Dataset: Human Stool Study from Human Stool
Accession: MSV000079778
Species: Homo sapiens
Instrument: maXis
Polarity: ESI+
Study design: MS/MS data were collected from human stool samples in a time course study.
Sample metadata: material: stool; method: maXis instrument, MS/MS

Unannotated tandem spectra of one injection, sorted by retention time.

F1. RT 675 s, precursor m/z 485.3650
105.0681 ... 10; 113.0578 ... 9; 121.1034 ... 15; 123.1228 ... 10; 133.1015 ... 9; 133.9467 ... 12; 139.0722 ... 9; 163.1421 ... 8; 167.0897 ... 9; 171.1065 ... 8; 190.9299 ... 8; 200.9177 ... 10; 202.0944 ... 9; 207.1633 ... 10; 215.1855 ... 8; 230.1055 ... 8; 233.1536 ... 8; 251.2049 ... 9; 272.1924 ... 8; 274.1440 ... 8; 285.1738 ... 10; 302.9506 ... 12; 303.1202 ... 8; 317.2417 ... 14; 321.2408 ... 9; 328.0889 ... 9; 337.1957 ... 9; 352.0811 ... 9; 357.0404 ... 9; 371.1916 ... 9; 372.2608 ... 10; 408.1842 ... 8; 422.1938 ... 9; 440.3019 ... 9; 483.3542 ... 12; 485.3673 ... 100

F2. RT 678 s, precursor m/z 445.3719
95.0691 ... 4; 107.0506 ... 4; 111.1164 ... 4; 125.1269 ... 4; 136.0766 ... 8; 137.0963 ... 9; 147.0503 ... 4; 149.1005 ... 4; 151.0751 ... 5; 159.0135 ... 4; 159.0787 ... 5; 159.1213 ... 4; 165.0599 ... 4; 165.0929 ... 100; 166.0961 ... 13; 175.1138 ... 5; 176.0770 ... 5; 177.0927 ... 10; 178.0489 ... 4; 189.0900 ... 7; 190.1065 ... 7; 191.1068 ... 5; 192.1107 ... 5; 193.0910 ... 4; 203.1081 ... 12; 204.1060 ... 5; 205.1203 ... 6; 217.1246 ... 6; 231.1369 ... 5; 232.1404 ... 4; 280.9621 ... 4; 294.7957 ... 4; 304.2089 ... 4; 387.3171 ... 4; 427.3611 ... 4; 443.3401 ... 7

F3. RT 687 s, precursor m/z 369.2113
91.0102 ... 11; 96.0912 ... 10; 107.0863 ... 12; 110.9760 ... 19; 122.9748 ... 10; 127.9981 ... 12; 128.9805 ... 12; 129.9915 ... 12; 142.9930 ... 13; 145.0237 ... 11; 146.9877 ... 11; 156.0420 ... 12; 160.9720 ... 18; 167.0534 ... 11; 169.0556 ... 17; 173.0148 ... 11; 175.0013 ... 13; 177.0574 ... 17; 184.9848 ... 19; 185.0212 ... 12; 185.0780 ... 11; 186.9839 ... 11; 191.0039 ... 13; 211.1337 ... 12; 221.0652 ... 13; 226.1450 ... 11; 303.1922 ... 16; 308.8882 ... 11; 309.2195 ... 17; 323.2205 ... 11; 327.1646 ... 11; 327.2349 ... 26; 329.2107 ... 11; 329.2514 ... 11; 367.3405 ... 12; 369.2100 ... 100

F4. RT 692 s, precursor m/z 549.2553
149.0891 ... 11; 191.1876 ... 11; 215.1003 ... 11; 219.0040 ... 12; 230.0988 ... 13; 240.9984 ... 11; 250.8451 ... 11; 262.1974 ... 13; 273.2618 ... 11; 286.1195 ... 11; 291.2293 ... 13; 291.9162 ... 11; 297.1171 ... 14; 373.2883 ... 11; 375.1455 ... 11; 405.2177 ... 12; 422.2415 ... 12; 429.0656 ... 13; 432.7752 ... 11; 434.2156 ... 13; 451.2373 ... 12; 475.2195 ... 15; 478.2363 ... 16; 493.0858 ... 11; 493.5399 ... 14; 503.2271 ... 11; 510.0931 ... 23; 511.1075 ... 26; 521.2574 ... 51; 522.2663 ... 18; 529.1024 ... 13; 530.1160 ... 17; 533.2777 ... 16; 537.1570 ... 12; 547.3718 ... 24; 549.2556 ... 100

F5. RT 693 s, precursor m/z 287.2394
84.9716 ... 14; 95.0839 ... 22; 107.0871 ... 16; 119.0831 ... 35; 121.0994 ... 23; 122.0551 ... 14; 123.1192 ... 27; 135.0806 ... 20; 135.1197 ... 27; 137.1319 ... 21; 145.1010 ... 47; 149.1294 ... 15; 157.1024 ... 33; 159.1211 ... 33; 161.1342 ... 17; 171.1182 ... 18; 173.0950 ... 21; 185.1345 ... 17; 186.1439 ... 14; 189.1646 ... 17; 190.1704 ... 19; 203.1549 ... 17; 213.1667 ... 24; 215.1424 ... 19; 222.0030 ... 15; 226.1658 ... 20; 227.1740 ... 16; 231.1780 ... 32; 239.1443 ... 15; 240.8853 ... 14; 253.8671 ... 14; 255.0403 ... 16; 259.2527 ... 26; 269.2295 ... 25; 285.2247 ... 31; 287.2394 ... 100

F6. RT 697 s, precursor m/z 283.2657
95.0875 ... 36; 107.0863 ... 47; 121.1042 ... 50; 133.0759 ... 23; 135.1160 ... 29; 158.8930 ... 25; 159.1147 ... 32; 163.1456 ... 31; 168.0818 ... 25; 171.0795 ... 40; 172.1008 ... 26; 177.1708 ... 24; 181.0770 ... 26; 183.1202 ... 37; 191.0255 ... 27; 192.8694 ... 29; 192.9176 ... 24; 200.0983 ... 25; 207.0919 ... 58; 211.1182 ... 30; 213.1254 ... 31; 214.0972 ... 43; 215.1110 ... 62; 215.1405 ... 26; 216.1161 ... 23; 222.1160 ... 100; 223.1224 ... 83; 225.1286 ... 27; 230.8761 ... 25; 231.1184 ... 54; 238.8862 ... 30; 243.1254 ... 25; 244.0942 ... 25; 252.1307 ... 91; 267.2167 ... 27; 281.2334 ... 23

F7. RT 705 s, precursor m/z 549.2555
128.1126 ... 3; 151.0859 ... 3; 151.1470 ... 3; 167.0866 ... 3; 175.1468 ... 3; 176.9005 ... 3; 337.9651 ... 3; 353.2744 ... 3; 375.2185 ... 3; 378.0578 ... 3; 379.0493 ... 3; 423.7621 ... 3; 425.1545 ... 3; 450.2088 ... 3; 450.2860 ... 3; 462.2435 ... 3; 471.1673 ... 3; 477.2646 ... 3; 479.2238 ... 3; 490.2472 ... 4; 493.2483 ... 6; 493.3366 ... 3; 495.2788 ... 3; 505.2578 ... 4; 506.2391 ... 4; 510.0921 ... 5; 511.1105 ... 3; 512.1037 ... 3; 521.2588 ... 8; 522.2665 ... 8; 523.2759 ... 11; 525.2910 ... 3; 528.1130 ... 4; 546.4169 ... 4; 547.2423 ... 3; 549.2552 ... 100

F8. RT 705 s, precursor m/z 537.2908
101.9995 ... 10; 131.0883 ... 13; 140.9038 ... 11; 145.1076 ... 10; 183.0524 ... 10; 184.1621 ... 10; 185.0155 ... 10; 187.1414 ... 11; 189.0551 ... 10; 191.1738 ... 10; 221.1566 ... 10; 232.1536 ... 11; 255.0243 ... 10; 262.1040 ... 10; 262.9285 ... 11; 263.1573 ... 10; 283.9749 ... 11; 285.1820 ... 12; 327.2530 ... 10; 339.2124 ... 12; 343.2130 ... 10; 389.2787 ... 11; 397.1994 ... 10; 420.2097 ... 10; 436.2514 ... 13; 438.2662 ... 10; 449.2483 ... 11; 454.2274 ... 10; 508.2111 ... 10; 509.2986 ... 42; 510.3011 ... 28; 520.5273 ... 10; 522.2723 ... 13; 523.2703 ... 11; 535.3312 ... 19; 537.2899 ... 100

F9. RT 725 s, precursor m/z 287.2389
107.0864 ... 17; 109.1096 ... 15; 117.9604 ... 18; 131.0890 ... 22; 133.0616 ... 15; 135.0796 ... 42; 135.1176 ... 17; 137.1346 ... 27; 143.0856 ... 25; 145.1045 ... 15; 147.1163 ... 22; 149.1381 ... 16; 157.1050 ... 24; 159.1173 ... 28; 163.1481 ... 23; 171.0141 ... 15; 173.1338 ... 29; 175.1487 ... 21; 177.1523 ... 16; 187.0164 ... 17; 187.1460 ... 25; 189.1660 ... 19; 193.8796 ... 19; 198.1358 ... 15; 202.8737 ... 22; 204.8658 ... 14; 210.8901 ... 34; 215.8876 ... 21; 217.8896 ... 22; 227.1871 ... 26; 229.1940 ... 19; 233.8971 ... 31; 236.9026 ... 15; 243.2133 ... 21; 285.2271 ... 32; 287.2393 ... 100

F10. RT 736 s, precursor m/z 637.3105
147.1186 ... 16; 161.1348 ... 6; 163.0241 ... 5; 178.0737 ... 4; 188.0316 ... 4; 189.1666 ... 6; 218.0724 ... 4; 239.0493 ... 7; 260.9940 ... 5; 277.9079 ... 4; 295.1110 ... 6; 313.2878 ... 5; 323.2015 ... 6; 325.2172 ... 11; 326.2812 ... 4; 327.1892 ... 5; 327.2320 ... 24; 335.2580 ... 25; 336.2585 ... 10; 337.0264 ... 53; 338.0310 ... 17; 374.2220 ... 4; 393.0901 ... 67; 394.0903 ... 8; 449.1542 ... 9; 469.1178 ... 16; 469.1686 ... 4; 470.1368 ... 4; 525.1838 ... 64; 526.1849 ... 18; 581.2488 ... 100; 582.2490 ... 47; 583.2555 ... 11; 593.7662 ... 4; 635.4711 ... 4; 637.3106 ... 49

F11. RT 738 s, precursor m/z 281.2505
105.0713 ... 15; 107.0927 ... 15; 114.9328 ... 13; 121.0285 ... 23; 121.0986 ... 14; 122.0288 ... 14; 128.9783 ... 17; 134.0968 ... 100; 135.0970 ... 29; 137.1517 ... 17; 144.9606 ... 14; 149.0247 ... 93; 150.0215 ... 13; 150.1362 ... 15; 166.1581 ... 13; 167.0406 ... 14; 169.0971 ... 13; 171.1141 ... 13; 171.9237 ... 16; 191.1769 ... 15; 192.9068 ... 16; 195.1190 ... 16; 198.1069 ... 13; 198.8742 ... 13; 201.0780 ... 12; 203.8637 ... 12; 207.9428 ... 17; 211.1415 ... 15; 212.1381 ... 24; 213.1198 ... 13; 222.8867 ... 13; 244.8777 ... 18; 250.1188 ... 15; 253.1964 ... 18; 270.0286 ... 13; 275.7685 ... 14

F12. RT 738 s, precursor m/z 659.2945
135.0785 ... 11; 139.1564 ... 8; 145.9579 ... 9; 146.9586 ... 9; 202.0036 ... 8; 203.0361 ... 8; 227.1027 ... 9; 258.2281 ... 8; 268.1146 ... 10; 290.2061 ... 8; 299.1966 ... 10; 303.8122 ... 9; 304.2628 ... 10; 310.3608 ... 12; 321.8427 ... 10; 324.2042 ... 9; 325.2630 ... 9; 335.2596 ... 12; 335.3216 ... 8; 336.2664 ... 11; 337.2628 ... 9; 348.2949 ... 8; 349.2787 ... 8; 350.1064 ... 11; 359.2179 ... 9; 365.1457 ... 11; 391.2821 ... 8; 402.1379 ... 9; 403.0752 ... 10; 418.1471 ... 8; 434.2326 ... 9; 470.7616 ... 10; 498.7297 ... 9; 571.7667 ... 9; 599.0634 ... 8; 659.2921 ... 100

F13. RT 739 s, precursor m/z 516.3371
103.0523 ... 6; 104.0496 ... 6; 113.1011 ... 6; 132.0450 ... 9; 134.0605 ... 21; 135.1201 ... 7; 160.0407 ... 100; 160.0705 ... 15; 161.0437 ... 15; 162.0432 ... 12; 177.8645 ... 7; 178.0508 ... 41; 181.0680 ... 6; 191.0752 ... 6; 196.0632 ... 7; 197.0703 ... 5; 205.0094 ... 6; 238.0737 ... 43; 239.0754 ... 7; 256.9265 ... 5; 276.8853 ... 5; 299.2560 ... 6; 319.9732 ... 6; 320.0052 ... 5; 335.2451 ... 5; 342.1151 ... 6; 358.0058 ... 6; 374.2736 ... 8; 378.2208 ... 6; 397.1310 ... 6; 402.1918 ... 7; 406.1940 ... 6; 438.2994 ... 6; 463.2297 ... 5; 490.7052 ... 5; 514.3787 ... 6

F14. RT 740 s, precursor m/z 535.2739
50.0187 ... 3; 149.9933 ... 3; 226.9466 ... 3; 260.8473 ... 3; 268.9350 ... 4; 274.1134 ... 3; 277.2356 ... 3; 281.2315 ... 3; 288.8663 ... 3; 297.0657 ... 3; 301.9817 ... 3; 310.9594 ... 3; 323.0379 ... 3; 335.2592 ... 4; 337.0048 ... 3; 360.1220 ... 3; 372.3900 ... 3; 381.2804 ... 3; 423.8318 ... 3; 447.2173 ... 3; 447.2600 ... 4; 460.4082 ... 3; 462.2348 ... 3; 463.2947 ... 10; 464.2896 ... 4; 465.2990 ... 3; 476.2645 ... 7; 477.2659 ... 4; 491.1669 ... 3; 492.2440 ... 4; 493.0056 ... 3; 507.2715 ... 5; 507.3205 ... 3; 516.0473 ... 3; 520.2459 ... 8; 535.2745 ... 100

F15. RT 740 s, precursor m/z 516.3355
88.0274 ... 7; 93.0850 ... 7; 128.9555 ... 8; 132.0455 ... 18; 134.0609 ... 30; 136.0410 ... 7; 147.1199 ... 7; 150.0590 ... 7; 156.9819 ... 7; 160.0402 ... 100; 161.0451 ... 11; 168.0309 ... 8; 169.0012 ... 9; 172.0511 ... 7; 178.0518 ... 56; 179.0516 ... 8; 196.0651 ... 8; 197.0644 ... 9; 201.1172 ... 6; 201.9327 ... 7; 209.1165 ... 8; 213.0584 ... 6; 229.1980 ... 6; 238.0761 ... 44; 239.0687 ... 11; 253.1992 ... 7; 279.2316 ... 7; 297.1308 ... 7; 303.9365 ... 7; 323.8101 ... 7; 332.2523 ... 7; 338.2686 ... 7; 417.7156 ... 7; 442.1293 ... 8; 468.1476 ... 7; 472.2078 ... 7

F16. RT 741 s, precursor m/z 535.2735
189.1643 ... 2; 227.9475 ... 2; 254.9292 ... 2; 258.9269 ... 2; 270.9529 ... 2; 280.9452 ... 2; 280.9862 ... 2; 287.9685 ... 2; 298.9893 ... 2; 307.0047 ... 2; 311.2196 ... 2; 311.9728 ... 2; 314.9844 ... 2; 319.0378 ... 2; 321.0138 ... 2; 373.0304 ... 2; 397.0874 ... 2; 414.0898 ... 3; 415.0856 ... 3; 447.2168 ... 2; 448.2198 ... 2; 462.2546 ... 2; 463.2817 ... 4; 464.2921 ... 2; 467.1450 ... 2; 469.8559 ... 2; 470.7094 ... 2; 476.2608 ... 5; 477.2693 ... 3; 491.2279 ... 2; 493.2741 ... 2; 506.2335 ... 2; 507.2781 ... 4; 508.2793 ... 3; 520.2533 ... 4; 535.2747 ... 100

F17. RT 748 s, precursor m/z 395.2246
98.9595 ... 19; 116.9734 ... 20; 116.9860 ... 30; 131.0001 ... 25; 139.0066 ... 18; 139.9990 ... 22; 141.0234 ... 21; 143.0016 ... 25; 152.9967 ... 28; 156.9802 ... 21; 157.0137 ... 24; 158.9958 ... 50; 160.9916 ... 19; 167.0110 ... 26; 167.0367 ... 20; 170.9947 ... 62; 173.0116 ... 73; 174.9911 ... 100; 175.9947 ... 19; 177.0015 ... 38; 181.0525 ... 38; 184.9870 ... 43; 185.0111 ... 56; 186.9827 ... 19; 187.0246 ... 33; 189.0062 ... 50; 191.0042 ... 27; 195.0687 ... 28; 199.0028 ... 35; 199.0265 ... 31; 200.9981 ... 19; 203.0215 ... 19; 209.0858 ... 23; 313.1706 ... 42; 315.1631 ... 22; 331.1798 ... 27

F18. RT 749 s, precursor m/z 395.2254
112.9883 ... 16; 115.9658 ... 22; 116.9756 ... 22; 131.0023 ... 34; 141.0005 ... 19; 143.0005 ... 19; 145.0157 ... 23; 152.9946 ... 19; 155.0251 ... 17; 156.9776 ... 34; 157.0185 ... 18; 158.9960 ... 43; 160.9903 ... 17; 167.0350 ... 26; 169.0302 ... 25; 170.9953 ... 41; 173.0128 ... 54; 174.9917 ... 100; 176.9880 ... 35; 177.0045 ... 24; 181.0504 ... 33; 184.9872 ... 50; 185.0119 ... 49; 187.0268 ... 24; 189.0086 ... 51; 191.0070 ... 19; 195.0699 ... 19; 199.0050 ... 39; 201.0221 ... 19; 209.0847 ... 19; 213.0432 ... 24; 313.1683 ... 28; 315.1627 ... 22; 331.1780 ... 29; 333.1775 ... 18; 349.1893 ... 35

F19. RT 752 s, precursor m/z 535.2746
155.0163 ... 2; 272.9394 ... 2; 282.9590 ... 3; 284.9442 ... 2; 284.9723 ... 2; 302.9930 ... 2; 306.9922 ... 3; 311.9866 ... 2; 312.1597 ... 4; 312.9833 ... 2; 334.9754 ... 2; 379.0665 ... 2; 395.0771 ... 3; 433.2022 ... 3; 433.2481 ... 2; 434.2494 ... 5; 435.2560 ... 4; 436.2592 ... 5; 437.2731 ... 6; 438.2700 ... 3; 447.2256 ... 5; 447.3042 ... 2; 448.2255 ... 2; 449.2379 ... 3; 463.2431 ... 3; 463.2875 ... 3; 465.3107 ... 3; 476.2594 ... 2; 506.2395 ... 4; 507.2738 ... 13; 508.2647 ... 6; 509.2935 ... 9; 510.3015 ... 2; 517.2582 ... 2; 520.2465 ... 3; 535.2741 ... 100

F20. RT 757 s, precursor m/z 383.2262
95.0862 ... 11; 97.0658 ... 8; 100.0713 ... 7; 103.0581 ... 7; 109.1016 ... 10; 116.9766 ... 7; 119.9818 ... 8; 121.1035 ... 9; 124.1177 ... 10; 125.0975 ... 7; 130.9789 ... 10; 130.9994 ... 6; 149.1325 ... 22; 151.1468 ... 10; 156.0242 ... 7; 163.1505 ... 12; 166.9904 ... 11; 176.9876 ... 13; 185.0127 ... 7; 200.8801 ... 7; 209.0932 ... 8; 212.0729 ... 7; 212.2003 ... 7; 245.0605 ... 7; 268.2668 ... 7; 292.8015 ... 6; 303.2330 ... 7; 303.3035 ... 8; 313.2098 ... 9; 328.1486 ... 7; 331.2252 ... 8; 338.3490 ... 24; 339.3391 ... 9; 348.1035 ... 7; 375.1757 ... 7; 383.2267 ... 100

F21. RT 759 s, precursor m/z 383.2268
96.0793 ... 4; 100.0733 ... 4; 107.0847 ... 4; 117.9812 ... 9; 121.1024 ... 12; 123.1173 ... 7; 125.0998 ... 4; 128.1147 ... 5; 135.1185 ... 8; 142.1221 ... 8; 143.0004 ... 4; 149.1325 ... 8; 161.9744 ... 4; 165.1665 ... 5; 169.0358 ... 5; 178.2088 ... 6; 181.1579 ... 4; 198.1287 ... 5; 199.0148 ... 4; 200.9948 ... 5; 215.0358 ... 7; 224.0985 ... 4; 251.9794 ... 5; 252.9079 ... 5; 267.8145 ... 4; 280.1721 ... 5; 294.3028 ... 5; 303.3108 ... 9; 304.3197 ... 8; 309.2473 ... 4; 321.3138 ... 9; 327.7346 ... 4; 338.3442 ... 10; 339.3427 ... 4; 376.7097 ... 4; 383.2244 ... 100

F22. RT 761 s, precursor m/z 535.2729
90.9171 ... 8; 108.0841 ... 8; 111.0700 ... 8; 114.1008 ... 9; 176.9510 ... 10; 183.9516 ... 8; 194.9619 ... 13; 218.0047 ... 8; 243.9634 ... 8; 250.1810 ... 9; 264.9477 ... 12; 272.9365 ... 9; 282.9629 ... 13; 296.9821 ... 9; 297.0551 ... 8; 298.9955 ... 12; 309.0010 ... 12; 312.1555 ... 12; 325.1740 ... 8; 364.2716 ... 9; 366.8027 ... 8; 380.2559 ... 8; 413.0928 ... 9; 424.6993 ... 8; 435.2490 ... 11; 436.2621 ... 9; 437.2836 ... 9; 447.2154 ... 9; 462.2649 ... 10; 496.3076 ... 8; 507.2859 ... 13; 507.3015 ... 22; 508.2675 ... 9; 509.3072 ... 19; 521.2527 ... 10; 535.2784 ... 100

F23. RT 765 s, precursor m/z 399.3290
107.0840 ... 17; 115.9651 ... 36; 117.9622 ... 32; 120.9723 ... 16; 128.9630 ... 20; 128.9788 ... 17; 131.0016 ... 17; 131.0867 ... 26; 132.9935 ... 22; 133.9654 ... 18; 135.1154 ... 29; 145.0970 ... 18; 156.9960 ... 28; 159.1171 ... 33; 160.9765 ... 20; 160.9926 ... 26; 161.1350 ... 29; 169.0309 ... 18; 173.9935 ... 25; 175.0062 ... 18; 175.1489 ... 24; 176.9887 ... 30; 183.0518 ... 26; 186.9823 ... 19; 189.0008 ... 21; 200.9951 ... 25; 205.0172 ... 19; 217.1934 ... 20; 255.2102 ... 100; 256.2201 ... 22; 315.1588 ... 19; 328.8223 ... 18; 369.2033 ... 23; 380.1005 ... 16; 397.3071 ... 16; 399.3239 ... 32

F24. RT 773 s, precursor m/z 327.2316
117.9581 ... 10; 120.8346 ... 9; 135.0341 ... 8; 135.1149 ... 7; 150.0246 ... 8; 167.0888 ... 7; 175.8680 ... 7; 188.1212 ... 7; 189.1614 ... 8; 192.8721 ... 10; 197.0918 ... 8; 197.8600 ... 8; 202.8711 ... 10; 205.0940 ... 8; 211.0579 ... 8; 211.8759 ... 7; 215.8913 ... 15; 217.8840 ... 9; 228.8927 ... 8; 230.8699 ... 20; 230.8956 ... 7; 233.9003 ... 13; 234.8961 ... 11; 235.8996 ... 11; 236.9031 ... 8; 238.8861 ... 18; 239.8881 ... 8; 251.9066 ... 12; 256.8994 ... 9; 261.9040 ... 10; 263.1923 ... 7; 264.8783 ... 8; 279.1313 ... 7; 279.9100 ... 7; 325.2169 ... 7; 327.2327 ... 100

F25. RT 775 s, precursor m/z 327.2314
98.9686 ... 10; 105.0691 ... 9; 115.9658 ... 8; 116.9700 ... 14; 117.9595 ... 9; 119.9773 ... 8; 123.1507 ... 9; 133.0984 ... 8; 139.1089 ... 8; 155.0151 ... 10; 163.1526 ... 11; 183.0815 ... 9; 183.9917 ... 11; 192.8762 ... 24; 202.0293 ... 10; 210.8881 ... 16; 212.8798 ... 21; 213.8857 ... 10; 215.8935 ... 32; 217.8843 ... 11; 224.8606 ... 8; 228.8981 ... 14; 229.0409 ... 9; 230.8668 ... 12; 233.9018 ... 16; 234.8320 ... 9; 238.8813 ... 12; 240.8754 ... 11; 243.9319 ... 9; 244.8889 ... 8; 261.8961 ... 19; 262.9020 ... 9; 265.2697 ... 9; 288.2307 ... 9; 325.2169 ... 21; 327.2320 ... 100

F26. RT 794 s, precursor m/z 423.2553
98.9586 ... 23; 116.9716 ... 43; 118.9826 ... 27; 142.9995 ... 23; 145.0178 ... 41; 153.0218 ... 43; 156.9782 ... 22; 157.0117 ... 31; 158.9944 ... 100; 160.9921 ... 22; 167.0386 ... 41; 169.0289 ... 21; 170.9950 ... 64; 173.0115 ... 74; 174.9911 ... 83; 176.9865 ... 35; 178.9992 ... 26; 181.0541 ... 33; 184.9884 ... 28; 185.0114 ... 73; 189.0063 ... 78; 191.0074 ... 40; 195.0669 ... 25; 197.0618 ... 21; 199.0033 ... 33; 199.0271 ... 54; 201.0234 ... 21; 203.0228 ... 24; 213.0434 ... 22; 223.0996 ... 20; 235.0965 ... 22; 341.1970 ... 73; 342.2022 ... 19; 343.1923 ... 30; 359.2074 ... 32; 377.2212 ... 29

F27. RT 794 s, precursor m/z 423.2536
140.9932 ... 25; 142.9997 ... 43; 153.0200 ... 25; 155.0370 ... 23; 157.0117 ... 39; 158.9946 ... 42; 164.9906 ... 22; 167.0345 ... 29; 169.0507 ... 26; 170.9965 ... 55; 173.0105 ... 100; 174.9888 ... 89; 176.9871 ... 35; 177.0055 ... 26; 179.0013 ... 27; 181.0501 ... 48; 184.9888 ... 37; 185.0109 ... 61; 185.9893 ... 23; 187.0285 ... 25; 189.0042 ... 48; 190.9987 ... 34; 195.0675 ... 35; 196.0734 ... 21; 197.0648 ... 26; 199.0007 ... 44; 199.0230 ... 57; 201.0004 ... 35; 203.0199 ... 23; 213.0434 ... 33; 227.0635 ... 26; 229.0585 ... 23; 238.1157 ... 22; 341.1983 ... 60; 359.2147 ... 22; 377.2179 ... 21

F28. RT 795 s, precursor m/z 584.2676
135.0845 ... 4; 143.0680 ... 5; 156.0728 ... 4; 159.0901 ... 5; 213.0973 ... 6; 227.1210 ... 19; 242.1476 ... 5; 257.1256 ... 5; 258.0861 ... 4; 269.1054 ... 6; 271.1101 ... 9; 271.1516 ... 4; 275.2849 ... 4; 277.2243 ... 4; 286.1302 ... 30; 287.0467 ... 5; 287.1335 ... 5; 287.1700 ... 5; 288.1473 ... 7; 295.2136 ... 7; 297.1193 ... 11; 298.1344 ... 5; 299.1412 ... 100; 300.1401 ... 16; 301.1513 ... 11; 308.2089 ... 4; 405.2024 ... 4; 454.1489 ... 5; 486.3261 ... 5; 511.2334 ... 5; 523.2468 ... 6; 525.2292 ... 7; 540.2592 ... 5; 567.2374 ... 5; 569.2398 ... 6; 584.2659 ... 17

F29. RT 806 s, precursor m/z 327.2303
95.0821 ... 8; 111.0822 ... 8; 118.9690 ... 8; 131.0832 ... 8; 144.1663 ... 8; 147.0807 ... 9; 148.0780 ... 9; 158.9624 ... 8; 164.1849 ... 8; 165.1133 ... 16; 174.9914 ... 9; 189.1200 ... 8; 194.8763 ... 8; 194.8985 ... 8; 207.1169 ... 8; 210.8826 ... 9; 215.8925 ... 13; 217.9056 ... 10; 222.8651 ... 10; 228.9004 ... 10; 232.8558 ... 10; 233.9043 ... 9; 236.8963 ... 10; 240.8721 ... 10; 243.8934 ... 11; 251.9208 ... 8; 256.2818 ... 10; 261.8970 ... 13; 263.8958 ... 13; 267.0985 ... 8; 267.1635 ... 8; 282.0208 ... 8; 284.2946 ... 10; 285.2941 ... 8; 325.2084 ... 13; 327.2296 ... 100

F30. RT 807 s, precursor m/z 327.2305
101.1057 ... 15; 108.0569 ... 11; 117.9538 ... 10; 126.1286 ... 11; 133.9319 ... 10; 142.1186 ... 12; 151.1097 ... 11; 157.1456 ... 10; 162.1029 ... 10; 192.8767 ... 17; 210.8877 ... 25; 212.8770 ... 12; 215.8881 ... 23; 216.0040 ... 12; 216.8989 ... 10; 217.8887 ... 15; 228.8979 ... 17; 229.8957 ... 12; 230.8690 ... 11; 231.8650 ... 10; 232.8670 ... 17; 233.8995 ... 34; 235.9002 ... 12; 240.8713 ... 20; 240.9077 ... 10; 243.2086 ... 10; 251.9069 ... 18; 261.8931 ... 12; 284.2956 ... 27; 285.2893 ... 14; 286.2889 ... 10; 303.2874 ... 10; 310.0298 ... 10; 325.2156 ... 35; 325.3377 ... 19; 327.2301 ... 100

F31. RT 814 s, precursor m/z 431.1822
99.0457 ... 13; 123.1132 ... 10; 140.1117 ... 10; 153.1373 ... 10; 158.9575 ... 10; 163.1119 ... 12; 166.0931 ... 11; 179.0878 ... 10; 180.9815 ... 12; 183.1459 ... 11; 191.1056 ... 10; 201.1264 ... 10; 203.1399 ... 11; 205.1165 ... 10; 216.1503 ... 10; 219.0914 ... 12; 220.0959 ... 10; 243.1376 ... 14; 267.0954 ... 11; 273.1392 ... 10; 273.2207 ... 11; 284.9294 ... 11; 286.2327 ... 10; 290.1809 ... 10; 294.0096 ... 10; 327.2950 ... 10; 346.2029 ... 11; 361.2382 ... 10; 385.3380 ... 11; 405.3510 ... 10; 415.1451 ... 10; 418.1368 ... 12; 428.3335 ... 13; 429.2606 ... 10; 429.3253 ... 13; 431.1811 ... 100

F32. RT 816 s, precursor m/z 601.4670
107.8669 ... 7; 142.0902 ... 6; 150.9729 ... 8; 151.0853 ... 7; 162.9773 ... 8; 163.1499 ... 7; 165.1286 ... 6; 175.0146 ... 10; 195.0484 ... 7; 195.1373 ... 7; 203.1908 ... 7; 224.0354 ... 7; 225.1465 ... 6; 235.1333 ... 8; 264.9037 ... 8; 267.2382 ... 6; 293.1512 ... 7; 301.1381 ... 10; 310.9511 ... 7; 315.0551 ... 6; 315.1469 ... 6; 321.2456 ... 13; 324.1844 ... 8; 325.2195 ... 7; 371.2347 ... 6; 371.3037 ... 6; 380.7627 ... 10; 387.1660 ... 8; 404.2070 ... 7; 424.0797 ... 6; 476.7608 ... 7; 501.2737 ... 8; 529.0221 ... 6; 558.6590 ... 6; 599.4230 ... 15; 601.4722 ... 100

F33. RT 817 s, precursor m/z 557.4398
106.0741 ... 5; 117.0837 ... 5; 169.0236 ... 4; 193.1265 ... 5; 199.1309 ... 4; 215.1779 ... 4; 217.9041 ... 4; 228.2560 ... 5; 236.0851 ... 4; 247.2052 ... 5; 276.0837 ... 4; 300.9709 ... 4; 306.2578 ... 4; 313.3214 ... 4; 336.0594 ... 4; 341.1870 ... 4; 342.1276 ... 5; 343.3162 ... 5; 370.2509 ... 4; 372.8602 ... 5; 376.1299 ... 4; 437.2505 ... 5; 443.7713 ... 4; 459.8090 ... 5; 471.4240 ... 4; 480.4090 ... 4; 481.3898 ... 5; 486.0808 ... 4; 495.9161 ... 4; 510.1195 ... 4; 525.3979 ... 4; 537.2879 ... 4; 555.1031 ... 5; 555.2886 ... 4; 555.4004 ... 11; 557.4387 ... 100

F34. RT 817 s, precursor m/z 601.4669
106.9336 ... 6; 107.9598 ... 6; 122.0676 ... 6; 139.0500 ... 8; 141.1156 ... 6; 162.9075 ... 8; 172.1207 ... 6; 184.8957 ... 7; 195.0705 ... 6; 227.1701 ... 6; 234.2379 ... 6; 265.2563 ... 9; 289.1724 ... 6; 311.3051 ... 8; 325.2122 ... 7; 329.2610 ... 6; 331.1755 ... 6; 343.1836 ... 9; 349.1713 ... 8; 387.2636 ... 6; 388.0620 ... 6; 404.0669 ... 6; 413.2750 ... 6; 419.2792 ... 8; 430.1800 ... 7; 432.2645 ... 7; 459.5406 ... 7; 480.1738 ... 7; 481.5381 ... 9; 499.3305 ... 6; 505.3449 ... 6; 544.3745 ... 6; 551.6709 ... 6; 561.3305 ... 6; 598.6024 ... 8; 601.4652 ... 100

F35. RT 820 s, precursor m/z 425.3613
104.0712 ... 4; 130.9987 ... 4; 133.0866 ... 5; 136.0473 ... 4; 143.0053 ... 5; 143.9560 ... 5; 154.9703 ... 4; 156.9911 ... 8; 158.9952 ... 8; 161.0291 ... 4; 163.0268 ... 4; 166.0724 ... 5; 174.9881 ... 7; 176.9889 ... 5; 180.0625 ... 5; 185.1283 ... 5; 187.1118 ... 6; 190.0039 ... 4; 205.0526 ... 4; 214.0365 ... 4; 239.0570 ... 5; 254.8993 ... 5; 264.0340 ... 4; 303.0935 ... 4; 303.3496 ... 5; 342.1754 ... 4; 343.1890 ... 6; 344.7947 ... 4; 348.1840 ... 5; 367.3213 ... 4; 382.1951 ... 4; 386.3137 ... 5; 397.2354 ... 4; 406.3877 ... 4; 408.2371 ... 4; 425.3621 ... 100

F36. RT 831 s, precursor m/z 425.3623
114.9725 ... 8; 116.9753 ... 7; 117.9607 ... 6; 126.9649 ... 8; 144.9979 ... 7; 145.0195 ... 6; 155.0148 ... 7; 159.0801 ... 7; 161.1375 ... 7; 171.0349 ... 7; 172.9719 ... 7; 173.0120 ... 6; 178.9811 ... 6; 179.0104 ... 8; 183.1161 ... 7; 186.9949 ... 10; 189.0898 ... 6; 190.9997 ... 8; 195.9989 ... 10; 199.0663 ... 8; 218.1594 ... 8; 228.1898 ... 6; 229.0795 ... 6; 253.0682 ... 7; 265.1947 ... 7; 282.1408 ... 7; 294.1353 ... 8; 335.1519 ... 8; 377.1984 ... 6; 379.2434 ... 7; 383.1087 ... 7; 383.3344 ... 6; 409.2135 ... 6; 423.1710 ... 9; 423.3633 ... 15; 425.3613 ... 100

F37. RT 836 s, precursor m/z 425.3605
95.0858 ... 9; 96.1119 ... 8; 110.0995 ... 8; 115.9613 ... 7; 137.0599 ... 7; 137.8803 ... 6; 142.0449 ... 7; 154.9973 ... 8; 156.9784 ... 7; 161.9761 ... 10; 165.0210 ... 7; 167.0316 ... 7; 170.9957 ... 7; 173.0083 ... 7; 174.9900 ... 16; 176.1389 ... 9; 176.9814 ... 7; 181.0532 ... 6; 181.9530 ... 6; 195.0675 ... 6; 202.9949 ... 7; 227.0739 ... 9; 231.2173 ... 9; 268.2687 ... 8; 282.1338 ... 8; 287.2754 ... 8; 302.2942 ... 6; 310.8117 ... 7; 316.2375 ... 8; 341.1975 ... 8; 348.4320 ... 9; 362.2088 ... 8; 391.0825 ... 6; 393.2159 ... 8; 397.2348 ... 7; 425.3610 ... 100

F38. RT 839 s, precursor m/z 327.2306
125.1260 ... 9; 154.1769 ... 12; 164.0727 ... 9; 182.0954 ... 8; 195.1232 ... 10; 200.8963 ... 9; 209.0982 ... 8; 210.8864 ... 10; 214.1324 ... 8; 215.8880 ... 8; 216.8962 ... 12; 218.8528 ... 8; 218.8911 ... 16; 220.8779 ... 22; 222.8754 ... 24; 223.0989 ... 9; 223.1257 ... 11; 228.8923 ... 28; 232.8634 ... 16; 233.9019 ... 25; 238.8779 ... 12; 244.8885 ... 11; 247.8932 ... 11; 251.9083 ... 10; 258.8858 ... 9; 263.9052 ... 8; 269.2336 ... 10; 281.2000 ... 8; 284.2971 ... 8; 288.0309 ... 11; 297.1635 ... 9; 307.2186 ... 11; 309.1308 ... 11; 323.2793 ... 12; 325.2119 ... 26; 327.2303 ... 100

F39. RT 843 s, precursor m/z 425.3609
71.0218 ... 10; 109.0676 ... 15; 121.9512 ... 9; 126.9649 ... 10; 131.0013 ... 10; 145.0148 ... 12; 174.9939 ... 9; 177.8449 ... 10; 183.0866 ... 10; 184.9904 ... 24; 185.0985 ... 12; 185.1635 ... 13; 186.1168 ... 13; 197.0635 ... 8; 200.9935 ... 13; 203.0660 ... 10; 203.1737 ... 13; 228.0729 ... 8; 229.0495 ... 9; 241.0620 ... 9; 281.8305 ... 15; 298.1136 ... 16; 304.7917 ... 10; 329.0844 ... 9; 348.8223 ... 10; 352.2089 ... 8; 358.1427 ... 9; 361.1963 ... 11; 363.2732 ... 10; 364.3272 ... 10; 365.8959 ... 9; 377.2295 ... 9; 386.1965 ... 12; 387.0642 ... 12; 406.1995 ... 9; 425.3636 ... 100

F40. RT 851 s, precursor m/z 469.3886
113.0369 ... 7; 126.9806 ... 8; 132.9926 ... 9; 185.1282 ... 11; 185.9568 ... 7; 186.9774 ... 13; 189.0023 ... 10; 199.0299 ... 8; 205.2016 ... 9; 215.0905 ... 11; 231.0544 ... 12; 243.1342 ... 10; 245.0285 ... 12; 257.2468 ... 12; 296.7868 ... 8; 300.3210 ... 12; 304.6666 ... 9; 308.1182 ... 9; 323.2829 ... 12; 329.1636 ... 8; 330.1056 ... 8; 331.2297 ... 7; 335.9713 ... 8; 342.1459 ... 8; 344.1896 ... 8; 344.3187 ... 8; 412.3520 ... 11; 424.4110 ... 10; 425.2509 ... 8; 430.3572 ... 8; 450.2180 ... 8; 451.2983 ... 10; 466.4351 ... 8; 466.5304 ... 20; 467.5301 ... 14; 469.3882 ... 100
